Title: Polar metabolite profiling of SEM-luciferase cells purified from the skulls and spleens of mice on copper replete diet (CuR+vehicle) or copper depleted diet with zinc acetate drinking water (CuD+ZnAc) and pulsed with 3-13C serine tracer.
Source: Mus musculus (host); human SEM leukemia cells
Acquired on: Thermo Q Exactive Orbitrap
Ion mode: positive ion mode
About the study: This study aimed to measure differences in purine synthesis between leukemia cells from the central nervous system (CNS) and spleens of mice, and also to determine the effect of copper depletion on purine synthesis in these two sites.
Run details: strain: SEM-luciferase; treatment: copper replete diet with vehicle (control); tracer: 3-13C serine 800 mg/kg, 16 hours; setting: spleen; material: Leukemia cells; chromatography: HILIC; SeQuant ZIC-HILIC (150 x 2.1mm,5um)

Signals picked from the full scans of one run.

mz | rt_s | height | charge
75.055 | 137 | 4.3e5 | -
256.085 | 137 | 4.1e5 | -
135.101 | 137 | 4.1e5 | -
284.197 | 138 | 1.3e6 | -
323.156 | 138 | 6.1e5 | -
202.085 | 138 | 5.1e5 | -
431.011 | 139 | 8.6e5 | -
219.110 | 139 | 6.7e5 | -
340.180 | 139 | 5.6e5 | -
695.391 | 139 | 4.8e5 | -
570.423 | 139 | 4.1e5 | -
440.332 | 139 | 3.4e5 | -
158.096 | 139 | 3.0e5 | -
314.169 | 140 | 9.2e5 | -
368.209 | 140 | 5.9e5 | -
820.589 | 140 | 5.4e5 | -
274.193 | 140 | 5.3e5 | -
136.075 | 140 | 4.2e5 | -
435.290 | 140 | 3.4e5 | -
137.059 | 140 | 3.1e5 | -
366.281 | 142 | 3.4e5 | -
238.058 | 143 | 8.2e5 | -
156.080 | 143 | 6.1e5 | -
174.148 | 143 | 5.5e5 | -
839.604 | 143 | 4.7e5 | -
377.147 | 143 | 4.5e5 | -
177.111 | 143 | 4.2e5 | -
243.128 | 143 | 3.4e5 | -
368.297 | 144 | 3.1e5 | -
313.131 | 144 | 2.6e5 | -
240.176 | 145 | 1.6e6 | -
274.266 | 145 | 7.7e5 | -
816.591 | 145 | 6.3e5 | 1
866.609 | 145 | 5.4e5 | -
841.596 | 145 | 5.3e5 | -
300.278 | 145 | 5.0e5 | -
297.143 | 145 | 3.9e5 | -
654.383 | 145 | 3.7e5 | -
436.316 | 145 | 3.0e5 | -
240.074 | 146 | 8.4e5 | -
212.147 | 146 | 5.6e5 | -
119.089 | 146 | 4.4e5 | -
716.489 | 146 | 4.0e5 | -
89.729 | 146 | 3.3e5 | -
227.172 | 147 | 8.3e5 | -
788.513 | 147 | 6.4e5 | -
75.099 | 147 | 4.5e5 | -
421.738 | 147 | 3.6e5 | -
246.237 | 148 | 1.1e6 | -
167.081 | 148 | 9.9e5 | -
818.607 | 148 | 5.7e5 | -
184.180 | 148 | 4.0e5 | -
905.565 | 148 | 4.0e5 | -
504.307 | 148 | 3.8e5 | -
399.726 | 148 | 3.8e5 | -
512.382 | 148 | 3.4e5 | -
869.628 | 148 | 2.7e5 | -
208.168 | 148 | 2.6e5 | -
475.045 | 150 | 6.5e5 | -
182.092 | 150 | 6.1e5 | -
526.397 | 150 | 4.4e5 | -
415.367 | 150 | 3.6e5 | -
328.096 | 150 | 3.0e5 | -
754.538 | 150 | 2.6e5 | -
821.593 | 151 | 4.6e5 | -
432.362 | 151 | 3.8e5 | -
219.092 | 152 | 1.2e6 | -
104.070 | 152 | 5.8e5 | -
718.504 | 152 | 3.1e5 | -
133.085 | 152 | 2.6e5 | -
192.068 | 153 | 3.9e5 | -
138.091 | 154 | 1.3e6 | -
89.059 | 154 | 3.5e5 | -
665.429 | 154 | 3.5e5 | -
352.289 | 154 | 3.4e5 | -
771.539 | 154 | 2.8e5 | -
156.149 | 154 | 2.6e5 | -
270.147 | 155 | 6.8e5 | -
196.154 | 155 | 5.2e5 | -
468.360 | 155 | 3.3e5 | -
168.122 | 156 | 1.2e6 | -
218.208 | 156 | 9.4e5 | -
258.162 | 156 | 4.5e5 | -
247.082 | 156 | 3.3e5 | -
396.310 | 156 | 3.3e5 | -
170.117 | 158 | 6.5e5 | -
400.284 | 158 | 3.9e5 | -
158.164 | 158 | 3.8e5 | -
350.310 | 158 | 3.4e5 | -
142.122 | 158 | 3.4e5 | -
164.073 | 158 | 3.4e5 | -
298.085 | 159 | 1.6e6 | -
112.086 | 159 | 1.4e6 | -
304.200 | 159 | 1.3e6 | -
98.071 | 159 | 1.0e6 | -
253.122 | 159 | 7.9e5 | -
298.174 | 159 | 6.1e5 | -
377.716 | 159 | 3.7e5 | -
141.138 | 159 | 3.4e5 | -
546.319 | 159 | 3.4e5 | -
101.071 | 160 | 7.3e5 | -
100.075 | 160 | 3.6e5 | -
207.016 | 160 | 3.4e5 | -
89.953 | 160 | 3.3e5 | -
175.147 | 160 | 3.0e5 | -
203.137 | 160 | 2.9e5 | -
340.181 | 160 | 2.6e5 | -
815.602 | 161 | 4.8e5 | -
276.186 | 161 | 4.7e5 | -
208.152 | 161 | 4.6e5 | -
309.215 | 161 | 3.2e5 | -
172.152 | 161 | 2.3e5 | -
357.721 | 162 | 5.0e5 | -
182.164 | 162 | 4.4e5 | -
353.308 | 162 | 3.0e5 | -
208.168 | 162 | 2.7e5 | -
290.114 | 162 | 2.6e5 | -
78.174 | 162 | 2.6e5 | -
313.131 | 162 | 2.3e5 | -
444.354 | 164 | 1.4e6 | -
205.124 | 164 | 5.0e5 | -
368.297 | 164 | 3.1e5 | -
416.315 | 164 | 3.0e5 | -
472.886 | 166 | 1.4e6 | -
155.081 | 166 | 3.2e5 | -
395.377 | 166 | 3.1e5 | -
822.604 | 166 | 2.8e5 | -
390.240 | 166 | 2.6e5 | -
239.062 | 166 | 2.4e5 | -
415.231 | 167 | 3.3e5 | -
163.132 | 167 | 2.9e5 | -
250.122 | 168 | 6.5e5 | -
900.831 | 168 | 6.0e5 | -
775.571 | 168 | 4.7e5 | -
847.222 | 168 | 4.2e5 | -
434.260 | 168 | 4.1e5 | -
482.331 | 168 | 2.9e5 | -
138.054 | 168 | 2.8e5 | -
186.075 | 168 | 2.5e5 | -
879.852 | 169 | 9.9e5 | -
229.150 | 169 | 9.5e5 | -
204.085 | 169 | 7.5e5 | -
722.476 | 169 | 6.8e5 | -
410.352 | 169 | 5.0e5 | -
144.065 | 169 | 5.0e5 | -
905.866 | 169 | 4.9e5 | -
254.154 | 169 | 4.8e5 | -
910.821 | 169 | 4.6e5 | -
358.351 | 169 | 3.3e5 | -
836.514 | 169 | 3.1e5 | -
136.039 | 169 | 2.9e5 | -
125.070 | 169 | 2.8e5 | -
126.054 | 169 | 2.8e5 | -
812.642 | 169 | 2.5e5 | -
344.165 | 169 | 2.3e5 | -
170.092 | 170 | 1.6e6 | -
153.065 | 170 | 9.6e5 | -
122.071 | 170 | 6.3e5 | -
445.357 | 170 | 4.6e5 | -
326.193 | 170 | 4.6e5 | -
428.359 | 170 | 3.5e5 | -
708.454 | 170 | 3.2e5 | -
234.129 | 170 | 3.1e5 | -
161.091 | 170 | 3.0e5 | -
154.049 | 171 | 3.0e5 | -
880.846 | 173 | 9.4e5 | 1
457.277 | 173 | 7.7e5 | -
244.148 | 173 | 3.9e5 | -
788.513 | 173 | 2.7e5 | -
793.525 | 173 | 2.6e5 | -
160.132 | 174 | 1.4e6 | -
250.087 | 174 | 9.7e5 | -
440.918 | 174 | 7.7e5 | -
868.858 | 174 | 7.2e5 | -
114.127 | 174 | 5.6e5 | -
681.450 | 174 | 5.3e5 | -
231.079 | 174 | 4.1e5 | -
97.076 | 174 | 4.1e5 | -
239.134 | 174 | 3.8e5 | -
274.132 | 174 | 2.6e5 | -
284.169 | 174 | 2.6e5 | -
78.174 | 174 | 2.4e5 | -
81.394 | 174 | 1.9e5 | -
192.086 | 175 | 4.7e5 | -
104.070 | 175 | 2.8e5 | -
780.558 | 175 | 2.7e5 | -
721.473 | 176 | 1.2e6 | -
252.103 | 176 | 9.7e5 | -
558.165 | 176 | 3.7e5 | -
771.540 | 176 | 3.6e5 | -
139.050 | 176 | 3.5e5 | -
665.430 | 176 | 3.1e5 | -
171.185 | 176 | 2.4e5 | -
482.876 | 177 | 1.5e6 | -
209.100 | 177 | 8.6e5 | -
475.975 | 177 | 5.5e5 | -
486.975 | 177 | 5.0e5 | -
523.921 | 177 | 4.4e5 | -
136.086 | 177 | 4.2e5 | -
814.656 | 177 | 3.7e5 | -
121.039 | 177 | 3.6e5 | -
428.925 | 177 | 3.4e5 | -
264.071 | 177 | 2.6e5 | -
144.101 | 177 | 2.5e5 | -
449.943 | 178 | 1.1e6 | -
836.886 | 178 | 9.4e5 | -
442.012 | 178 | 8.0e5 | -
233.146 | 178 | 5.7e5 | -
444.306 | 178 | 5.2e5 | -
412.914 | 178 | 4.4e5 | -
261.123 | 178 | 4.0e5 | -
85.028 | 178 | 3.7e5 | -
340.305 | 178 | 2.8e5 | -
111.493 | 178 | 2.6e5 | -
366.318 | 178 | 2.2e5 | -
147.076 | 179 | 1.2e6 | -
602.340 | 179 | 4.7e5 | -
628.850 | 179 | 4.5e5 | -
401.240 | 179 | 4.3e5 | -
646.367 | 179 | 3.3e5 | -
102.054 | 179 | 3.0e5 | -
189.123 | 179 | 3.0e5 | -
784.457 | 179 | 2.8e5 | -
310.099 | 179 | 2.4e5 | -
445.701 | 179 | 2.2e5 | -
342.320 | 181 | 4.1e5 | -
173.080 | 181 | 3.7e5 | -
368.333 | 181 | 3.2e5 | -
738.413 | 181 | 2.5e5 | -
562.811 | 181 | 2.0e5 | -
98.071 | 182 | 1.2e6 | -
848.874 | 182 | 8.1e5 | -
347.086 | 182 | 6.1e5 | -
540.296 | 182 | 4.6e5 | -
790.506 | 182 | 3.8e5 | -
754.537 | 182 | 2.3e5 | -
216.193 | 182 | 2.3e5 | -
377.214 | 183 | 3.0e5 | -
672.876 | 183 | 2.9e5 | -
728.525 | 183 | 2.3e5 | -
421.236 | 183 | 2.3e5 | -
257.071 | 184 | 5.5e5 | -
445.910 | 184 | 4.6e5 | -
514.288 | 184 | 3.6e5 | -
251.179 | 184 | 3.4e5 | -
693.376 | 184 | 3.1e5 | -
584.824 | 184 | 2.7e5 | -
103.131 | 184 | 2.1e5 | -
621.406 | 184 | 2.1e5 | -
606.836 | 185 | 3.2e5 | -
277.174 | 185 | 2.9e5 | -
253.122 | 185 | 2.8e5 | -
718.505 | 185 | 2.8e5 | -
812.641 | 185 | 2.4e5 | -
468.360 | 185 | 1.9e5 | -
245.059 | 185 | 1.8e5 | -
332.317 | 186 | 6.0e5 | -
411.922 | 186 | 5.1e5 | -
71.939 | 186 | 5.0e5 | -
750.375 | 186 | 3.5e5 | -
239.061 | 186 | 2.3e5 | -
702.504 | 186 | 2.0e5 | -
794.537 | 186 | 2.0e5 | -
522.304 | 186 | 1.7e5 | -
521.223 | 187 | 3.1e5 | -
128.070 | 187 | 2.5e5 | -
328.096 | 187 | 2.2e5 | -
142.086 | 187 | 2.1e5 | -
197.128 | 189 | 1.1e6 | -
433.258 | 189 | 7.8e5 | -
491.954 | 189 | 6.5e5 | -
473.249 | 189 | 3.7e5 | -
437.210 | 189 | 2.8e5 | -
240.092 | 189 | 2.8e5 | -
208.168 | 189 | 2.4e5 | -
203.102 | 189 | 2.2e5 | -
804.522 | 189 | 2.1e5 | -
168.065 | 190 | 8.6e5 | -
353.308 | 190 | 3.2e5 | -
371.208 | 190 | 2.8e5 | -
812.513 | 190 | 2.4e5 | -
648.224 | 190 | 1.8e5 | -
393.189 | 191 | 2.3e5 | -
459.041 | 191 | 2.1e5 | -
396.177 | 191 | 1.8e5 | -
314.293 | 192 | 2.2e5 | -
172.096 | 192 | 1.9e5 | -
424.340 | 192 | 1.6e5 | -
113.070 | 193 | 1.6e6 | -
71.938 | 193 | 4.0e5 | -
349.167 | 193 | 3.8e5 | -
368.297 | 193 | 2.6e5 | -
869.915 | 193 | 1.9e5 | -
192.137 | 193 | 1.7e5 | -
420.933 | 194 | 6.3e5 | -
150.054 | 194 | 4.2e5 | -
305.145 | 194 | 3.9e5 | -
284.321 | 194 | 2.7e5 | -
204.085 | 194 | 2.4e5 | -
186.075 | 195 | 2.4e5 | -
267.076 | 195 | 2.4e5 | -
255.200 | 195 | 2.1e5 | -
230.134 | 197 | 2.1e5 | -
702.504 | 198 | 1.8e5 | -
203.102 | 198 | 1.7e5 | -
359.188 | 199 | 2.9e5 | -
219.131 | 199 | 2.0e5 | -
239.123 | 199 | 1.7e5 | -
146.117 | 200 | 3.3e5 | -
127.086 | 200 | 3.0e5 | -
558.165 | 200 | 2.9e5 | -
794.536 | 200 | 2.0e5 | -
89.953 | 200 | 1.4e5 | -
285.085 | 201 | 5.8e5 | -
131.033 | 201 | 5.3e5 | -
220.126 | 201 | 4.0e5 | -
606.334 | 201 | 3.0e5 | -
150.026 | 201 | 2.9e5 | -
313.131 | 201 | 2.7e5 | -
282.269 | 201 | 2.4e5 | -
242.170 | 201 | 2.2e5 | -
154.049 | 201 | 2.1e5 | -
403.096 | 201 | 2.1e5 | -
771.539 | 201 | 2.0e5 | -
726.507 | 201 | 1.9e5 | -
862.600 | 201 | 1.9e5 | -
421.236 | 201 | 1.7e5 | -
90.091 | 201 | 1.6e5 | -
402.983 | 201 | 1.6e5 | -
194.117 | 201 | 1.6e5 | -
90.107 | 201 | 1.3e5 | -
75.099 | 202 | 2.3e5 | -
324.276 | 202 | 2.0e5 | -
297.231 | 202 | 1.9e5 | -
190.107 | 202 | 1.8e5 | -
72.080 | 202 | 1.6e5 | -
419.293 | 203 | 5.2e5 | -
216.193 | 203 | 2.0e5 | -
646.367 | 203 | 1.9e5 | -
693.376 | 203 | 1.8e5 | -
468.360 | 203 | 1.8e5 | -
163.075 | 203 | 1.6e5 | -
184.096 | 205 | 9.2e5 | -
222.119 | 205 | 7.2e5 | -
255.037 | 205 | 7.0e5 | -
198.086 | 205 | 3.9e5 | -
650.434 | 205 | 3.9e5 | -
220.124 | 205 | 3.3e5 | -
280.153 | 205 | 2.8e5 | -
791.936 | 205 | 2.7e5 | -
304.288 | 205 | 2.6e5 | -
175.147 | 205 | 2.6e5 | -
379.229 | 205 | 2.4e5 | -
168.011 | 205 | 2.1e5 | -
203.061 | 205 | 2.0e5 | -
170.117 | 205 | 2.0e5 | -
533.354 | 205 | 1.9e5 | -
123.080 | 205 | 1.7e5 | -
558.315 | 205 | 1.6e5 | -
176.091 | 205 | 1.5e5 | -
650.360 | 206 | 2.3e5 | 2
203.110 | 206 | 2.3e5 | -
577.380 | 206 | 2.3e5 | -
614.450 | 206 | 2.2e5 | -
128.070 | 206 | 2.0e5 | -
368.406 | 206 | 1.9e5 | -
381.152 | 206 | 1.6e5 | -
270.053 | 206 | 1.5e5 | -
697.408 | 206 | 1.5e5 | -
186.148 | 206 | 1.5e5 | -
215.136 | 207 | 5.2e5 | -
270.095 | 207 | 4.7e5 | -
369.332 | 208 | 4.5e5 | -
522.321 | 208 | 2.8e5 | -
396.177 | 208 | 2.1e5 | -
373.295 | 208 | 2.0e5 | -
370.313 | 208 | 2.0e5 | -
142.122 | 208 | 1.3e5 | -
380.149 | 209 | 5.8e5 | -
190.049 | 209 | 5.2e5 | -
172.060 | 209 | 4.9e5 | -
427.049 | 209 | 4.0e5 | -
158.096 | 209 | 2.6e5 | -
112.075 | 209 | 2.0e5 | -
780.557 | 209 | 1.9e5 | -
285.196 | 209 | 1.7e5 | -
217.115 | 209 | 1.7e5 | -
102.054 | 209 | 1.7e5 | -
163.147 | 209 | 1.5e5 | -
239.171 | 210 | 3.5e5 | -
414.020 | 210 | 2.7e5 | -
126.066 | 210 | 2.2e5 | -
473.249 | 210 | 1.6e5 | -
398.305 | 210 | 1.6e5 | -
194.117 | 210 | 1.4e5 | -
255.037 | 211 | 1.2e6 | -
90.055 | 211 | 2.7e5 | -
246.108 | 211 | 2.3e5 | -
371.208 | 211 | 2.3e5 | -
179.063 | 211 | 1.4e5 | -
